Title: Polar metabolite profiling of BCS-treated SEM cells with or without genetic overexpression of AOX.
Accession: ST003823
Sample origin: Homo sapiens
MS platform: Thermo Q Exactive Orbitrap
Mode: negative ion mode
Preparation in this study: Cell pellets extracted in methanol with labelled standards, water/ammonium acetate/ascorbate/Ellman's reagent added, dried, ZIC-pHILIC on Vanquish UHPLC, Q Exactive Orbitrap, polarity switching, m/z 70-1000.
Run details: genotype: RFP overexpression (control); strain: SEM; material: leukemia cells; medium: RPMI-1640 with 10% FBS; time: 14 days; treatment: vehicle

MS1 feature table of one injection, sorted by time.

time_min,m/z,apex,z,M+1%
8.24,279.027,8.2e4,-,-
8.24,664.986,7.0e4,-,-
8.25,89.024,1.4e6,-,-
8.25,357.068,3.6e5,-,-
8.25,167.044,3.3e5,-,-
8.25,271.067,2.7e5,-,-
8.25,155.000,2.5e5,-,-
8.25,313.023,2.3e5,1,8
8.25,338.078,1.5e5,-,-
8.25,148.994,1.4e5,-,-
8.25,354.068,1.4e5,-,-
8.25,189.040,1.1e5,-,-
8.25,118.014,1.1e5,-,-
8.25,369.067,1.0e5,-,-
8.25,507.011,9.9e4,-,-
8.25,329.153,8.4e4,-,-
8.25,234.158,7.4e4,-,-
8.25,564.960,7.2e4,-,-
8.27,660.979,7.2e4,-,-
8.27,112.988,1.1e6,-,-
8.27,174.012,6.7e5,-,-
8.27,177.040,6.5e5,-,-
8.27,342.980,1.4e5,-,-
8.27,321.064,1.3e5,-,-
8.27,563.042,1.1e5,-,-
8.27,353.089,1.1e5,-,-
8.27,161.026,1.1e5,-,-
8.27,351.073,1.1e5,-,-
8.27,325.095,1.1e5,-,-
8.27,136.035,9.4e4,-,-
8.27,589.031,8.7e4,-,-
8.27,638.997,8.0e4,-,-
8.27,325.058,7.5e4,-,-
8.27,358.071,6.9e4,-,-
8.29,353.053,8.7e5,1,15
8.29,352.070,2.3e5,-,-
8.29,350.054,1.9e5,-,-
8.30,316.991,1.6e6,-,-
8.30,115.003,1.5e6,-,-
8.30,185.969,2.9e5,-,-
8.30,241.012,2.6e5,-,-
8.30,230.997,2.4e5,-,-
8.30,352.056,2.2e5,-,-
8.30,567.049,2.2e5,1,13
8.30,135.072,1.8e5,-,-
8.30,229.958,1.7e5,-,-
8.30,343.052,1.5e5,-,-
8.30,318.986,1.4e5,-,-
8.30,643.005,1.2e5,-,-
8.30,303.002,1.1e5,-,-
8.30,116.035,1.0e5,-,-
8.30,247.004,9.5e4,-,-
8.30,326.073,8.9e4,-,-
8.30,235.046,8.8e4,-,-
8.30,84.009,8.2e4,-,-
8.32,362.056,7.0e4,-,-
8.32,309.046,1.1e6,1,14
8.32,229.997,8.2e5,-,-
8.32,244.023,6.9e5,-,-
8.32,144.002,6.9e5,-,-
8.32,281.051,5.5e5,-,-
8.32,209.989,4.3e5,-,-
8.32,124.988,4.0e5,-,-
8.32,808.123,2.9e5,-,-
8.32,239.003,2.8e5,-,-
8.32,334.058,2.7e5,-,-
8.32,317.994,1.9e5,-,-
8.32,246.020,1.8e5,-,-
8.32,288.041,1.7e5,-,-
8.32,217.048,1.6e5,-,-
8.32,319.994,1.5e5,-,-
8.32,248.054,1.3e5,-,-
8.32,230.067,1.2e5,-,-
8.32,166.014,1.2e5,-,-
8.32,466.011,1.0e5,-,-
8.32,333.062,1.0e5,-,-
8.32,243.009,8.8e4,-,-
8.32,247.047,8.5e4,-,-
8.32,551.981,7.6e4,-,-
8.32,487.993,7.4e4,-,-
8.32,305.032,7.2e4,-,-
8.34,323.043,2.3e5,-,-
8.35,289.037,5.4e5,-,-
8.35,92.928,4.6e5,-,-
8.35,246.057,2.4e5,-,-
8.35,152.996,2.4e5,-,-
8.35,317.014,1.5e5,-,-
8.35,310.998,1.4e5,-,-
8.35,245.007,1.4e5,-,-
8.35,227.015,1.3e5,-,-
8.35,331.048,1.1e5,-,-
8.35,291.008,1.0e5,-,-
8.35,318.064,9.9e4,-,-
8.35,316.036,8.9e4,-,-
8.35,291.083,8.1e4,-,-
8.35,344.978,7.6e4,-,-
8.35,244.985,6.8e4,-,-
8.37,249.025,1.2e6,1,10
8.37,191.039,5.3e5,-,-
8.37,292.039,4.5e5,-,-
8.37,94.925,3.3e5,-,-
8.37,317.032,3.2e5,-,-
8.37,158.993,3.1e5,-,-
8.37,178.975,2.6e5,-,-
8.37,118.051,2.6e5,-,-
8.37,222.991,2.5e5,-,-
8.37,183.006,2.5e5,-,-
8.37,403.555,1.9e5,-,-
8.37,336.057,1.9e5,-,-
8.37,513.024,1.7e5,-,-
8.37,305.015,1.5e5,-,-
8.37,294.993,1.4e5,-,-
8.37,290.040,1.2e5,-,-
8.37,325.042,9.8e4,-,-
8.37,275.040,9.3e4,-,-
8.37,294.009,9.1e4,-,-
8.37,357.031,7.6e4,-,-
8.37,407.003,7.5e4,-,-
8.37,385.052,7.3e4,-,-
8.37,579.952,7.3e4,-,-
8.37,449.039,6.8e4,-,-
8.39,144.006,1.5e6,-,-
8.39,182.988,1.3e6,-,-
8.39,88.040,9.7e5,-,-
8.39,196.986,9.3e5,-,-
8.39,228.009,7.3e5,-,-
8.39,160.025,5.2e5,-,-
8.39,319.031,4.7e5,1,4
8.39,371.046,4.5e5,1,3
8.39,179.056,3.9e5,-,-
8.39,198.983,3.4e5,-,-
8.39,338.044,3.0e5,1,27
8.39,382.063,2.6e5,-,-
8.39,193.024,2.4e5,-,-
8.39,214.012,2.4e5,-,-
8.39,100.012,2.4e5,-,-
8.39,148.022,2.3e5,-,-
8.39,344.030,2.2e5,-,-
8.39,131.023,1.8e5,-,-
8.39,130.889,1.7e5,-,-
8.39,86.001,1.6e5,-,-
8.39,361.022,1.4e5,-,-
8.39,366.068,1.1e5,-,-
8.39,243.974,9.8e4,-,-
8.39,403.061,9.2e4,-,-
8.39,293.040,6.8e4,-,-
8.41,345.027,7.6e5,1,17
8.41,299.021,1.2e5,-,-
8.42,105.019,1.2e6,-,-
8.42,88.004,1.2e6,-,-
8.42,390.048,6.0e5,-,-
8.42,384.050,2.3e5,-,-
8.42,356.998,1.4e5,-,-
8.42,154.993,9.9e4,-,-
8.42,217.030,8.9e4,-,-
8.42,223.996,8.8e4,-,-
8.42,405.048,8.5e4,-,-
8.42,285.025,7.2e4,-,-
8.42,315.016,7.1e4,-,-
8.44,379.033,5.3e5,-,-
8.44,247.994,1.1e5,-,-
8.44,409.043,9.5e5,-,-
8.44,390.036,9.5e5,-,-
8.44,144.965,3.4e5,-,-
8.44,215.032,2.6e5,-,-
8.44,378.036,1.8e5,-,-
8.44,178.992,1.6e5,-,-
8.44,374.054,1.5e5,-,-
8.44,100.040,1.2e5,-,-
8.44,219.051,1.0e5,-,-
8.44,405.028,8.1e4,-,-
8.44,437.030,7.1e4,-,-
8.46,375.998,7.9e4,-,-
8.47,380.064,1.7e6,-,-
8.47,381.048,1.6e6,-,-
8.47,169.992,1.5e6,-,-
8.47,259.984,1.5e6,-,-
8.47,260.992,1.1e6,-,-
8.47,362.054,1.0e6,-,-
8.47,426.937,1.0e6,-,-
8.47,279.053,9.5e5,-,-
8.47,362.041,9.2e5,-,-
8.47,362.993,7.7e5,1,9
8.47,306.051,7.4e5,-,-
8.47,155.000,6.2e5,-,-
8.47,275.013,6.0e5,-,-
8.47,378.048,5.2e5,-,-
8.47,350.975,5.0e5,-,-
8.47,379.068,4.7e5,-,-
8.47,351.038,4.0e5,-,-
8.47,304.067,2.5e5,-,-
8.47,302.052,2.4e5,-,-
8.47,110.991,1.9e5,-,-
8.47,389.052,1.9e5,-,-
8.47,377.052,1.8e5,-,-
8.47,361.057,1.8e5,-,-
8.47,261.980,1.7e5,-,-
8.47,237.124,1.6e5,-,-
8.47,350.054,1.5e5,-,-
8.47,319.048,1.3e5,-,-
8.47,134.046,1.2e5,-,-
8.47,347.043,1.2e5,-,-
8.47,360.038,1.1e5,-,-
8.47,277.943,1.1e5,-,-
8.47,349.058,1.0e5,-,-
8.47,291.083,1.0e5,-,-
8.47,229.958,9.5e4,-,-
8.47,284.041,9.3e4,-,-
8.47,345.058,8.9e4,-,-
8.47,405.059,8.6e4,-,-
8.47,375.038,8.2e4,-,-
8.47,320.063,8.0e4,-,-
8.47,244.985,7.3e4,-,-
8.47,351.073,7.1e4,-,-
8.50,112.988,7.3e5,-,-
8.50,154.014,4.3e5,-,-
8.50,228.009,3.3e5,-,-
8.50,406.043,2.8e5,-,-
8.50,408.046,1.9e5,-,-
8.50,410.045,1.8e5,-,-
8.50,427.053,1.7e5,-,-
8.50,114.019,1.4e5,-,-
8.50,187.097,1.1e5,-,-
8.50,397.043,1.1e5,-,-
8.50,84.009,9.0e4,-,-
8.50,348.057,8.5e4,-,-
8.52,200.020,1.4e5,-,-
8.52,578.949,1.3e5,-,-
8.52,161.036,1.0e5,-,-
8.52,157.050,1.0e5,-,-
8.52,424.054,8.4e4,-,-
8.52,399.042,7.6e4,-,-
8.52,244.046,7.3e4,-,-
8.55,664.119,2.7e5,1,25
8.55,145.050,1.8e5,-,-
8.55,562.954,1.7e5,-,-
8.55,141.980,1.2e5,-,-
8.55,506.980,1.1e5,-,-
8.55,280.972,8.3e4,-,-
8.55,200.174,7.2e4,-,-
8.57,290.088,7.1e4,-,-
8.57,139.984,1.5e6,-,-
8.57,171.066,1.5e5,-,-
8.57,173.082,1.3e5,-,-
8.57,92.022,1.2e5,-,-
8.57,372.971,9.4e4,-,-
8.60,364.991,1.1e6,1,18
8.60,380.063,7.6e5,-,-
8.60,334.046,6.3e5,-,-
8.60,307.048,3.2e5,-,-
8.60,426.070,2.4e5,-,-
8.60,380.050,1.7e5,-,-
8.60,351.037,1.6e5,-,-
8.60,425.085,1.3e5,-,-
8.60,231.051,1.2e5,-,-
8.60,378.048,1.2e5,-,-
8.60,352.069,1.1e5,-,-
8.60,172.958,9.6e4,-,-
8.60,149.009,9.0e4,-,-
8.60,118.014,8.9e4,-,-
8.60,114.056,7.9e4,-,-
8.60,546.957,7.7e4,-,-
8.60,294.179,7.5e4,-,-
8.60,230.030,6.9e4,-,-
8.60,423.059,6.8e4,-,-
8.60,297.883,6.8e4,-,-
8.62,115.076,6.8e5,-,-
8.62,167.004,4.7e5,-,-
8.62,226.018,2.2e5,1,13
8.62,323.062,1.5e5,-,-
8.62,123.009,1.2e5,-,-
8.62,158.127,8.9e4,-,-
8.62,249.149,8.5e4,-,-
8.62,93.019,7.4e4,-,-
8.65,118.051,8.2e5,-,-
8.65,166.054,2.8e5,-,-
8.65,123.015,1.5e5,-,-
8.65,197.977,1.2e5,-,-
8.65,155.035,9.1e4,-,-
8.65,281.470,8.7e4,-,-
8.65,146.025,7.7e4,-,-
8.65,199.097,7.1e4,-,-
8.65,343.029,6.9e4,-,-
8.67,106.996,2.9e5,-,-
8.67,136.040,2.1e5,-,-
8.67,151.004,1.9e5,-,-
8.67,143.035,1.8e5,-,-
8.67,260.992,1.5e5,-,-
8.67,199.991,1.5e5,-,-
8.67,276.987,1.4e5,-,-
8.67,125.024,1.4e5,-,-
8.67,201.051,1.4e5,-,-
8.67,371.020,1.2e5,-,-
8.67,350.975,1.2e5,-,-
8.67,198.986,1.2e5,-,-
8.67,233.066,1.2e5,-,-
8.67,215.056,1.2e5,-,-
8.67,133.014,1.1e5,-,-
8.67,295.885,1.1e5,-,-
8.67,561.970,9.2e4,-,-
8.67,135.971,8.8e4,-,-
8.67,398.058,6.7e4,-,-
8.69,563.949,7.9e5,1,27
8.70,123.061,4.6e5,-,-
8.70,337.058,3.3e5,-,-
8.70,395.064,3.1e5,-,-
8.70,309.063,2.3e5,1,13
8.70,124.022,2.2e5,-,-
8.70,157.087,1.6e5,-,-
8.70,423.039,1.1e5,-,-
8.70,112.012,1.0e5,-,-
8.70,177.040,7.7e4,-,-
8.70,394.067,7.0e4,-,-
8.72,413.075,1.2e5,-,-
8.72,336.062,7.1e4,-,-
8.72,308.099,3.0e5,1,11
8.72,320.965,1.2e5,1,8
8.72,211.001,1.1e5,-,-
8.72,137.024,1.1e5,-,-
8.72,317.049,9.5e4,1,15
8.72,187.022,9.4e4,-,-
8.72,213.186,7.4e4,-,-
8.72,118.041,6.7e4,-,-
8.74,369.085,7.9e5,1,12
8.74,357.067,7.7e5,-,-
8.74,380.067,1.7e5,-,-
8.74,311.062,1.2e5,-,-
8.74,387.078,1.1e5,-,-
8.75,338.078,1.3e6,-,-
8.75,167.044,2.7e5,-,-
8.75,368.088,2.2e5,-,-
8.75,321.046,1.6e5,-,-
8.75,143.071,1.5e5,-,-
8.75,375.078,9.4e4,-,-
8.75,379.049,8.8e4,-,-
8.75,353.071,8.6e4,-,-
8.77,269.014,1.4e5,-,-
8.77,166.044,1.3e6,-,-
8.77,154.062,6.2e5,-,-
8.77,138.015,3.7e5,-,-
8.77,170.008,2.9e5,-,-
8.77,203.020,2.5e5,-,-
8.77,121.012,1.4e5,-,-
8.77,256.995,1.3e5,-,-
8.77,137.036,1.3e5,-,-
8.77,402.014,1.2e5,-,-
8.77,277.974,9.4e4,-,-
8.77,449.022,9.4e4,-,-
8.77,144.111,7.0e4,-,-
8.77,103.040,6.9e4,-,-
8.77,413.057,6.9e4,-,-
8.80,255.992,1.4e6,-,-
8.80,163.073,9.7e5,-,-
8.80,212.002,6.6e5,-,-
8.80,448.019,4.4e5,-,-
8.80,430.008,4.1e5,1,17
8.80,382.066,3.7e5,-,-
8.80,257.981,3.4e5,-,-
8.80,101.061,2.6e5,-,-
8.80,137.007,1.9e5,-,-
8.80,381.084,1.4e5,-,-
8.80,358.071,1.1e5,1,26
8.80,152.035,1.1e5,-,-
8.80,135.032,9.6e4,-,-
8.80,397.080,7.9e4,-,-
8.80,512.991,7.5e4,1,38
8.80,422.039,7.0e4,-,-
8.80,361.039,6.9e4,-,-
8.82,383.064,1.2e6,-,-
8.82,353.053,2.3e5,1,15
8.82,363.073,7.5e4,-,-
8.82,382.080,4.5e5,-,-
8.82,223.028,2.3e5,-,-
8.82,364.069,2.2e5,-,-
8.82,227.201,1.6e5,-,-
8.82,74.991,1.6e5,-,-
8.82,131.054,1.6e5,-,-
8.82,409.062,1.1e5,-,-
8.82,353.089,9.2e4,-,-
8.82,395.047,8.3e4,-,-
8.82,165.002,8.1e4,-,-
8.82,114.056,7.0e4,-,-
8.82,235.170,6.9e4,-,-
8.84,401.057,7.2e5,1,14
8.84,364.056,6.6e5,-,-
8.84,435.078,2.5e5,1,16
8.84,335.079,6.9e4,-,-
8.85,96.970,9.5e5,-,-
8.85,408.059,7.0e5,-,-
8.85,71.014,5.3e5,-,-
8.85,407.063,2.0e5,-,-
8.85,419.067,1.9e5,-,-
8.85,384.067,1.8e5,-,-
8.85,292.072,1.7e5,-,-
8.85,425.086,1.3e5,-,-
8.85,197.977,1.2e5,-,-
8.85,187.061,1.2e5,-,-
8.85,254.015,9.5e4,-,-
8.85,380.047,8.8e4,-,-
8.85,410.046,8.0e4,-,-
